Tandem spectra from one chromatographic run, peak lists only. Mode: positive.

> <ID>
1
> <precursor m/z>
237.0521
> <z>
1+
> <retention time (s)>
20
m/z, I
62.980, 53
88.977, 52
104.990, 100
163.012, 31
212.122, 15
//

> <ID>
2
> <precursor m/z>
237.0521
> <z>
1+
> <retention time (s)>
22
m/z, I
104.992, 27
107.048, 10
135.002, 11
144.132, 11
147.022, 12
163.012, 37
164.014, 7
166.060, 9
174.089, 18
237.052, 100
//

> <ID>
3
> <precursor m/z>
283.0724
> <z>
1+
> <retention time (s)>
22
m/z, I
102.957, 3
147.983, 5
192.048, 26
198.041, 3
219.075, 100
220.081, 5
268.045, 11
283.071, 73
//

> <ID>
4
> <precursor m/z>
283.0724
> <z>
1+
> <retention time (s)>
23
m/z, I
56.047, 54
57.044, 14
68.052, 24
79.056, 22
84.043, 17
101.963, 31
103.050, 54
110.072, 32
111.087, 100
111.110, 5
122.974, 21
156.078, 24
164.034, 33
204.936, 8
//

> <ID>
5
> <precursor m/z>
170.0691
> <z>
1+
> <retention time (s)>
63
m/z, I
53.010, 2
56.995, 8
68.020, 17
69.029, 16
71.008, 18
82.993, 2
83.998, 3
85.012, 4
86.030, 100
87.035, 7
91.020, 2
92.018, 3
97.007, 5
98.016, 11
99.020, 3
99.034, 2
103.023, 2
113.004, 5
126.008, 9
129.034, 2
151.016, 3
153.026, 3
154.035, 2
155.034, 2
168.045, 2
//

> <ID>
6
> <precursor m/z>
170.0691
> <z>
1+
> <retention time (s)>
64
m/z, I
59.040, 19
68.021, 34
69.028, 100
70.032, 29
73.012, 13
80.018, 19
86.029, 94
87.034, 42
97.017, 10
98.012, 22
111.992, 19
112.998, 14
114.022, 14
124.029, 25
126.006, 39
126.035, 10
142.044, 9
151.017, 10
152.020, 11
153.028, 5
//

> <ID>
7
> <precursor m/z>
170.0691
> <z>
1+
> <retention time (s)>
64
m/z, I
56.024, 3
56.990, 9
57.999, 9
58.039, 27
60.016, 6
65.010, 3
68.021, 100
69.014, 9
69.023, 5
84.014, 3
85.009, 8
86.030, 35
92.024, 8
97.007, 8
98.014, 4
99.996, 6
111.017, 3
128.024, 4
130.030, 4
151.016, 6
168.043, 3
//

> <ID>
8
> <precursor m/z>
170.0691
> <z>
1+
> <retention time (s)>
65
m/z, I
55.026, 17
56.936, 7
58.037, 36
69.028, 17
73.014, 12
81.029, 18
83.998, 14
84.049, 11
86.030, 100
88.027, 22
98.018, 10
98.064, 21
113.996, 11
114.014, 24
123.032, 9
124.028, 7
126.008, 9
151.014, 19
153.029, 25
//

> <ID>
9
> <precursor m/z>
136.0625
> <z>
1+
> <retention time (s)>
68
m/z, I
67.051, 10
79.052, 6
81.053, 3
81.069, 4
83.047, 6
91.054, 100
92.057, 14
92.079, 3
93.031, 5
94.036, 4
94.067, 9
95.068, 5
96.082, 3
107.048, 8
109.064, 12
109.087, 4
109.102, 6
111.046, 4
118.062, 5
119.048, 86
120.056, 10
121.061, 8
//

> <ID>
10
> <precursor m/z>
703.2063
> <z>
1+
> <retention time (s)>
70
m/z, I
181.052, 1
199.064, 1
255.093, 4
319.063, 1
335.080, 3
391.106, 10
392.103, 3
393.084, 1
406.077, 1
543.207, 1
549.175, 1
567.182, 9
568.186, 2
597.404, 1
703.203, 100
//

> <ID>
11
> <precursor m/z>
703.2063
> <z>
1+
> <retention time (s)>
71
m/z, I
173.198, 1
255.095, 12
285.101, 5
335.073, 3
336.083, 1
391.103, 11
392.111, 2
427.080, 1
486.054, 1
503.071, 2
510.145, 2
567.190, 6
568.184, 6
621.196, 1
648.834, 6
686.816, 1
703.200, 100
//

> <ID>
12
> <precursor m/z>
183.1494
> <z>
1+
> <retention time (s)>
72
m/z, I
67.050, 4
70.063, 38
71.064, 7
84.078, 7
86.092, 3
98.058, 7
98.095, 2
110.060, 6
127.046, 2
127.083, 14
129.896, 3
138.126, 100
139.132, 9
155.153, 26
156.141, 5
156.161, 4
157.048, 3
166.127, 3
//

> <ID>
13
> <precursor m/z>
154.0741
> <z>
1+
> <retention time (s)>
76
m/z, I
56.994, 11
58.038, 3
69.016, 3
70.037, 100
71.008, 2
71.040, 9
97.011, 3
97.044, 3
98.014, 5
111.994, 4
125.039, 5
126.010, 3
//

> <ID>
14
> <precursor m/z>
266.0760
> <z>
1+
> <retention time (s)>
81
m/z, I
58.049, 17
62.954, 100
68.021, 38
72.049, 40
95.055, 32
103.041, 7
104.985, 21
108.004, 22
117.955, 44
117.988, 41
120.050, 20
130.998, 26
134.987, 26
137.058, 26
137.999, 21
147.085, 28
149.059, 14
154.031, 43
163.082, 15
175.033, 12
184.080, 12
193.123, 11
205.050, 10
207.101, 43
209.075, 10
223.095, 23
248.028, 31
249.157, 6
//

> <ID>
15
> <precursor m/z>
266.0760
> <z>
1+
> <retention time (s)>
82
m/z, I
107.015, 45
121.993, 35
147.081, 100
165.093, 47
179.051, 20
203.078, 24
209.030, 12
223.108, 25
231.135, 59
249.146, 21
251.087, 13
//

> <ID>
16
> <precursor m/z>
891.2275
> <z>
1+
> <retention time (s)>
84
m/z, I
181.051, 1
325.108, 1
461.128, 1
597.151, 1
755.210, 1
891.230, 100
//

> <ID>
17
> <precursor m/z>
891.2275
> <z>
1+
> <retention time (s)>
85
m/z, I
125.832, 2
303.076, 3
426.196, 1
457.546, 1
471.212, 1
597.133, 2
619.217, 2
759.359, 3
885.660, 1
891.228, 100
//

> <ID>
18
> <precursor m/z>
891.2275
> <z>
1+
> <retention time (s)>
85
m/z, I
69.059, 2
129.977, 3
140.075, 2
160.037, 5
182.121, 6
196.128, 3
268.086, 4
295.162, 5
303.052, 2
318.073, 5
335.091, 3
409.074, 6
461.137, 4
462.154, 3
475.144, 2
596.774, 5
597.147, 3
611.154, 3
619.183, 3
722.352, 2
751.620, 1
755.183, 5
757.186, 3
891.227, 100
//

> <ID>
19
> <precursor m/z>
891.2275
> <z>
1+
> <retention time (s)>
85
m/z, I
268.090, 23
286.175, 19
296.164, 19
303.047, 16
306.149, 23
317.072, 32
317.154, 39
325.110, 32
339.123, 19
375.210, 31
402.206, 24
412.183, 20
461.129, 67
475.157, 25
476.142, 40
557.125, 24
568.154, 16
597.137, 66
611.154, 46
612.183, 30
619.192, 55
728.256, 17
728.343, 19
755.202, 100
755.226, 78
756.224, 43
757.207, 29
891.225, 92
//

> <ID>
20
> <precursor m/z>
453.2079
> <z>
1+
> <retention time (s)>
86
m/z, I
96.083, 17
109.062, 17
148.078, 30
159.074, 33
161.100, 35
174.089, 17
182.118, 52
183.080, 22
184.123, 48
194.048, 20
197.162, 24
212.189, 40
228.084, 21
231.175, 23
249.084, 28
263.149, 30
264.115, 17
281.161, 29
289.109, 56
292.154, 31
293.143, 20
296.105, 25
296.189, 33
306.082, 30
353.032, 22
364.207, 22
407.224, 46
453.208, 100
//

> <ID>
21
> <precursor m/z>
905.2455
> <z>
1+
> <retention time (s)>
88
m/z, I
317.053, 1
418.132, 1
475.124, 1
612.142, 1
901.048, 1
905.246, 100
//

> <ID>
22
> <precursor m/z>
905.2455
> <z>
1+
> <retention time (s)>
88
m/z, I
181.040, 1
317.060, 3
339.115, 1
431.117, 1
475.141, 1
611.138, 1
611.242, 1
612.153, 1
769.223, 4
770.207, 1
905.247, 100
//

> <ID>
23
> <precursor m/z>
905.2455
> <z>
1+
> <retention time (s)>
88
m/z, I
159.065, 3
171.849, 2
181.042, 22
273.073, 5
274.076, 3
282.095, 3
317.059, 39
318.061, 3
339.115, 11
418.099, 10
431.123, 3
475.128, 45
476.130, 17
477.140, 3
569.135, 4
611.147, 46
612.151, 12
613.139, 4
613.166, 2
633.208, 12
634.197, 3
634.220, 3
712.208, 3
769.223, 72
770.224, 22
771.217, 8
772.225, 2
905.245, 100
//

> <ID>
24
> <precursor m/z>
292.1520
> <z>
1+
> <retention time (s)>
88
m/z, I
137.115, 33
144.085, 90
161.077, 100
166.036, 28
169.034, 26
169.055, 43
206.067, 21
221.135, 52
237.107, 31
274.174, 49
//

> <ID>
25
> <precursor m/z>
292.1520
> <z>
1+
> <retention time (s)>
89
m/z, I
58.055, 36
88.031, 53
100.098, 100
110.091, 60
120.067, 71
121.049, 95
132.967, 64
212.081, 33
222.123, 3
262.114, 21
//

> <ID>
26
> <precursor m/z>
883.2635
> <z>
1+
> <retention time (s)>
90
m/z, I
136.990, 5
166.019, 7
185.059, 4
203.071, 3
415.132, 6
462.698, 5
479.142, 7
479.168, 5
480.150, 6
497.156, 8
554.208, 4
574.291, 4
589.164, 8
590.161, 4
671.222, 3
672.118, 4
672.194, 63
673.206, 7
676.193, 3
686.218, 4
690.209, 100
691.210, 44
692.207, 9
747.231, 11
748.236, 4
749.246, 3
865.267, 4
883.265, 55
//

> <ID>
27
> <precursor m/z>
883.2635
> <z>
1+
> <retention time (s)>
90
m/z, I
136.994, 27
137.993, 22
159.044, 42
166.015, 37
185.059, 46
194.010, 82
195.013, 23
196.014, 19
242.078, 26
286.115, 42
295.058, 40
378.100, 52
379.106, 30
396.108, 17
453.141, 17
471.167, 16
479.150, 100
480.151, 31
481.151, 23
536.173, 33
537.171, 22
554.190, 21
589.155, 15
672.193, 43
673.191, 25
690.204, 13
747.228, 22
748.230, 15
//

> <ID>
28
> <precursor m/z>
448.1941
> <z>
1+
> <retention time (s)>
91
m/z, I
185.003, 7
229.064, 6
259.090, 3
264.101, 3
286.106, 100
287.105, 6
430.193, 4
431.219, 3
//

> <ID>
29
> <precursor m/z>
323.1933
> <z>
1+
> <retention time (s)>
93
m/z, I
80.030, 5
100.855, 6
104.075, 14
105.037, 13
111.050, 9
114.994, 8
126.027, 6
133.067, 6
135.080, 6
137.057, 9
151.047, 73
152.032, 95
153.036, 6
159.040, 15
165.067, 27
165.980, 9
169.063, 15
172.079, 7
189.046, 12
191.998, 10
195.102, 19
197.052, 100
198.053, 7
199.785, 7
265.136, 9
267.071, 8
279.146, 11
308.081, 6
//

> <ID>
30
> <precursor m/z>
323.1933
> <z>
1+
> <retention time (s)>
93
m/z, I
53.009, 84
57.005, 32
57.042, 55
58.036, 86
67.022, 19
81.011, 21
83.022, 38
91.021, 100
91.063, 3
93.035, 39
105.034, 56
110.982, 15
123.021, 40
141.034, 49
143.041, 67
152.029, 21
152.145, 7
153.035, 18
236.037, 12
264.083, 18
292.971, 33
//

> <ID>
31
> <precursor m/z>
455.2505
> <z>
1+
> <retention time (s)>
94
m/z, I
64.974, 3
68.048, 2
106.052, 2
145.099, 3
159.111, 4
162.050, 2
174.090, 3
178.084, 2
182.037, 2
186.101, 2
226.078, 3
272.127, 4
295.185, 4
310.141, 2
314.168, 39
315.172, 19
316.187, 6
340.182, 2
341.202, 2
343.202, 2
344.196, 2
344.218, 2
368.860, 2
399.223, 3
410.243, 2
411.177, 2
440.244, 2
455.249, 100
//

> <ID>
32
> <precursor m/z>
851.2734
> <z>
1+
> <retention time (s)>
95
m/z, I
50.996, 1
242.071, 4
346.094, 1
447.158, 1
479.137, 1
575.176, 1
577.187, 1
640.198, 8
641.201, 1
658.219, 9
659.211, 8
660.205, 1
672.205, 1
690.207, 9
690.758, 1
691.202, 4
692.221, 2
715.233, 1
834.229, 1
846.298, 1
851.269, 100
//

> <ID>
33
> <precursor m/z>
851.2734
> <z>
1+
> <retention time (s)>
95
m/z, I
136.988, 14
319.112, 8
346.099, 9
365.112, 5
378.098, 15
382.114, 8
447.153, 11
479.147, 16
504.200, 6
557.157, 9
572.246, 7
589.152, 5
620.186, 6
640.206, 40
641.206, 18
642.033, 5
658.218, 100
659.224, 57
660.214, 10
672.191, 19
673.206, 5
690.209, 46
691.214, 26
692.208, 5
692.238, 5
715.240, 22
807.256, 5
851.264, 90
//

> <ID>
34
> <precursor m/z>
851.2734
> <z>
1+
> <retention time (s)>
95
m/z, I
104.998, 22
134.027, 16
136.988, 80
159.041, 22
162.017, 44
166.015, 23
185.057, 100
194.008, 65
242.073, 21
263.064, 38
295.057, 42
296.056, 20
346.100, 42
378.097, 38
379.095, 17
382.119, 20
447.152, 24
448.159, 26
453.129, 20
461.132, 17
479.144, 90
480.146, 15
480.172, 15
504.194, 17
557.154, 27
580.212, 18
640.202, 39
715.247, 16
//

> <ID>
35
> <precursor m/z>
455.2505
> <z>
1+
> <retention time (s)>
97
m/z, I
89.058, 19
130.012, 18
140.027, 21
152.996, 50
180.065, 49
202.072, 29
231.135, 24
314.129, 100
315.121, 48
363.105, 16
411.993, 17
421.017, 32
//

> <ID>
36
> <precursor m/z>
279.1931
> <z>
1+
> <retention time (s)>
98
m/z, I
67.025, 15
70.035, 49
81.039, 33
103.060, 90
107.055, 100
163.039, 32
163.078, 79
205.213, 8
225.138, 61
234.110, 29
//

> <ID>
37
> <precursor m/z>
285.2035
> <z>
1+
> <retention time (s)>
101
m/z, I
68.999, 12
83.084, 8
209.076, 3
223.155, 13
260.154, 12
285.204, 100
//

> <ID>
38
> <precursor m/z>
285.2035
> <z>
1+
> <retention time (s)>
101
m/z, I
172.113, 100
179.444, 5
226.119, 30
228.172, 41
//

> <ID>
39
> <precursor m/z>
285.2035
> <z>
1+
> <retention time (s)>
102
m/z, I
70.065, 5
81.068, 10
91.050, 14
105.073, 9
107.088, 5
108.059, 26
153.040, 8
159.123, 8
165.128, 7
165.807, 8
172.109, 10
183.137, 27
238.074, 8
241.154, 13
242.147, 4
271.105, 6
285.204, 100
//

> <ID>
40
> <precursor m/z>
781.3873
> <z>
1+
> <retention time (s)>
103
m/z, I
277.123, 1
326.138, 1
455.242, 1
539.265, 1
561.253, 1
617.318, 1
619.330, 7
695.526, 1
781.387, 100
//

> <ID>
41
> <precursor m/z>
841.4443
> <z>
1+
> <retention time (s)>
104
m/z, I
460.406, 1
544.285, 2
712.276, 1
836.945, 1
841.444, 100
//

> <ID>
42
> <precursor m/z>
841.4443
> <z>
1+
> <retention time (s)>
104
m/z, I
95.015, 1
108.042, 1
140.063, 1
425.104, 1
452.236, 1
544.283, 3
546.281, 1
570.920, 1
579.336, 1
635.287, 1
749.380, 4
750.381, 1
769.411, 1
798.231, 1
823.485, 1
841.446, 100
//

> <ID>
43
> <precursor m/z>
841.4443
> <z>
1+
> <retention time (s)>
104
m/z, I
96.019, 3
104.048, 3
170.051, 2
194.109, 1
271.105, 2
278.131, 2
435.222, 1
452.221, 4
460.224, 2
467.227, 2
518.259, 2
531.269, 2
544.283, 39
545.289, 15
546.291, 2
587.292, 1
632.338, 2
651.153, 2
661.372, 2
680.379, 2
721.239, 1
749.378, 10
749.398, 7
750.369, 3
750.403, 3
751.401, 1
823.432, 3
841.441, 100
//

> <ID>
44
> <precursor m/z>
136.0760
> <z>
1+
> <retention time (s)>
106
m/z, I
65.009, 7
81.038, 7
91.024, 100
118.029, 4
119.016, 22
136.076, 2
//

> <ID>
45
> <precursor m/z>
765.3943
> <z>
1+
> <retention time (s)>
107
m/z, I
204.061, 16
247.067, 12
380.180, 9
381.179, 4
408.137, 5
493.234, 4
511.244, 15
511.271, 8
542.239, 5
549.214, 7
585.160, 5
585.305, 5
603.317, 100
604.315, 40
605.313, 13
607.779, 5
629.199, 4
673.298, 9
681.001, 6
747.352, 4
762.921, 4
//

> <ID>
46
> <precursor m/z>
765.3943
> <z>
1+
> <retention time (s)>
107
m/z, I
172.057, 3
204.063, 6
216.063, 4
225.128, 3
286.139, 4
288.122, 8
356.148, 3
362.158, 3
378.206, 7
380.184, 45
380.225, 4
381.191, 11
382.195, 4
422.194, 3
450.188, 4
511.250, 19
512.259, 7
513.251, 3
542.239, 9
543.258, 4
585.305, 12
586.308, 9
603.318, 100
604.321, 45
605.316, 13
606.321, 3
673.307, 4
765.396, 11
//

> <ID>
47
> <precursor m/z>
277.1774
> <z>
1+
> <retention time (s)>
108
m/z, I
56.025, 35
69.042, 28
81.039, 89
83.021, 61
83.056, 19
109.067, 48
120.049, 70
131.054, 41
137.047, 100
143.980, 10
145.062, 46
148.094, 44
149.088, 17
151.109, 19
161.039, 21
178.050, 45
179.967, 58
180.056, 10
184.993, 11
223.080, 28
235.129, 47
236.048, 10
250.019, 33
262.053, 8
//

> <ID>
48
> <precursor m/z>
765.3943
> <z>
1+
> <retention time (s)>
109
m/z, I
345.960, 8
380.183, 29
395.161, 8
439.220, 10
493.232, 8
511.248, 11
512.241, 8
542.254, 11
543.242, 8
585.317, 11
586.309, 8
603.235, 6
603.313, 100
604.321, 42
605.317, 6
673.310, 26
674.315, 5
763.446, 7
763.561, 5
//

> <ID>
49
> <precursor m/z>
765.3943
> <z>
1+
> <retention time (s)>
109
m/z, I
164.068, 6
204.063, 6
227.129, 5
288.118, 3
330.136, 5
370.136, 3
378.203, 5
380.190, 48
381.188, 9
450.178, 8
481.247, 3
489.236, 4
511.250, 27
512.257, 5
513.258, 4
541.336, 4
542.252, 11
543.255, 5
585.317, 6
586.310, 4
599.749, 4
603.318, 100
604.324, 43
605.329, 25
673.309, 8
674.309, 4
675.332, 4
765.384, 18
//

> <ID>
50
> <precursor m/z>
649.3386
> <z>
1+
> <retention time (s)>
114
m/z, I
509.449, 2
640.357, 1
649.340, 100
//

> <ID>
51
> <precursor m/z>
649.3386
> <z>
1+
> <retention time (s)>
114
m/z, I
52.987, 1
177.098, 1
180.004, 1
254.241, 1
259.060, 1
285.236, 2
294.168, 1
319.068, 1
326.214, 1
357.199, 1
387.220, 1
417.143, 1
509.456, 4
510.454, 2
649.341, 100
//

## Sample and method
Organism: Antarctic bacteria
MS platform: Agilent QTOF
Sample: treatment: untreated control; medium: CGA
Dataset: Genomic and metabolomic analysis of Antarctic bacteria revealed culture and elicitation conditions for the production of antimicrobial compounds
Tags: Metabolome, Antarctic, Bacteria
